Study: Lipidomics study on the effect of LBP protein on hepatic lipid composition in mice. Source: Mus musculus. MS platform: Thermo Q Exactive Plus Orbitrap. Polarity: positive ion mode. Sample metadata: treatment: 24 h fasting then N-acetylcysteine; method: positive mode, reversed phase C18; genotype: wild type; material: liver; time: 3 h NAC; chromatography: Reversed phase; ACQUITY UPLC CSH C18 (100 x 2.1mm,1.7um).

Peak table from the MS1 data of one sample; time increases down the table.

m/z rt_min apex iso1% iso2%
782.568 0.03 6.2e5 53 24
268.103 0.95 9.7e6 10 -
291.069 0.95 5.0e6 10 -
250.093 0.95 3.0e6 11 -
210.133 0.95 2.7e6 - -
427.108 0.95 2.0e6 - -
365.104 0.95 1.1e6 - -
382.178 0.95 8.7e5 - -
264.143 0.95 8.2e5 - -
246.133 0.95 6.9e5 - -
295.065 0.97 6.0e6 10 -
307.043 0.97 5.4e6 12 7
244.079 0.97 2.3e6 7 -
480.277 0.97 2.0e6 31 -
282.119 0.97 1.4e6 11 -
266.074 0.97 1.1e6 - -
533.324 0.99 1.0e7 32 5
516.298 0.99 2.5e6 27 -
498.287 0.99 2.1e6 26 -
448.378 0.99 1.3e6 35 -
462.266 0.99 1.2e6 30 -
377.145 0.99 9.7e5 14 -
641.313 0.99 8.5e5 35 -
292.201 0.99 7.9e5 - -
246.169 0.99 6.8e5 - -
460.378 1.01 2.8e6 38 -
213.159 1.01 2.3e6 13 -
458.362 1.01 2.2e6 28 -
462.393 1.01 2.0e6 36 -
538.280 1.01 1.8e6 29 -
446.362 1.01 1.7e6 30 -
232.115 1.01 1.6e6 - -
647.393 1.01 9.5e5 46 -
456.346 1.01 7.9e5 37 -
430.367 1.03 5.8e6 28 -
432.383 1.03 3.1e6 30 -
205.097 1.03 1.9e6 14 -
428.351 1.03 1.1e6 30 -
554.253 1.03 1.1e6 27 -
474.357 1.03 7.4e5 38 -
328.245 1.03 7.2e5 - -
364.284 1.03 6.5e5 30 -
303.177 1.03 6.3e5 - -
262.237 1.06 9.4e6 15 -
446.398 1.06 7.2e6 28 -
444.383 1.06 6.7e6 31 -
306.263 1.06 2.5e6 - -
269.201 1.06 2.2e6 - -
478.140 1.06 1.1e6 - -
284.219 1.06 1.0e6 - -
210.050 1.06 9.5e5 - -
212.957 1.06 9.5e5 - -
282.048 1.06 7.9e5 - -
337.104 1.06 6.9e5 - -
321.289 1.06 6.7e5 - -
442.367 1.08 1.5e6 34 -
203.150 1.08 9.0e5 - -
895.712 1.08 8.3e5 - -
226.024 1.08 8.3e5 - -
423.177 1.10 1.5e6 - -
312.250 1.10 1.0e6 - -
448.415 1.10 8.8e5 - -
407.182 1.12 2.4e6 22 -
307.274 1.12 1.7e6 21 -
328.224 1.12 1.1e6 - -
421.161 1.12 9.5e5 - -
444.347 1.12 8.0e5 - -
405.166 1.12 7.5e5 - -
265.111 1.14 4.5e6 - -
518.310 1.14 3.8e6 31 -
334.294 1.14 3.0e6 - -
428.218 1.14 1.0e6 - -
319.273 1.14 9.6e5 - -
534.305 1.14 9.5e5 - -
576.351 1.14 7.6e5 - -
570.246 1.14 7.5e5 - -
219.174 1.14 7.0e5 - -
372.250 1.14 6.6e5 - -
437.192 1.16 8.0e6 26 -
412.305 1.16 4.1e6 25 -
546.305 1.16 2.6e6 32 -
341.247 1.16 2.3e6 25 -
463.363 1.16 1.8e6 42 -
679.315 1.16 1.8e6 33 -
376.258 1.16 1.7e6 - -
612.331 1.16 1.1e6 - -
477.379 1.18 6.8e6 31 -
537.258 1.18 3.1e6 45 -
474.284 1.18 2.1e6 36 -
393.285 1.18 1.9e6 29 -
211.123 1.18 1.8e6 - -
359.257 1.18 1.6e6 - -
476.264 1.18 7.1e5 - -
530.274 1.18 7.0e5 - -
488.300 1.20 9.4e6 31 -
281.138 1.20 3.6e6 21 -
459.248 1.20 3.4e6 - -
641.358 1.20 3.4e6 37 -
327.007 1.20 3.0e6 - -
499.114 1.20 1.8e6 - -
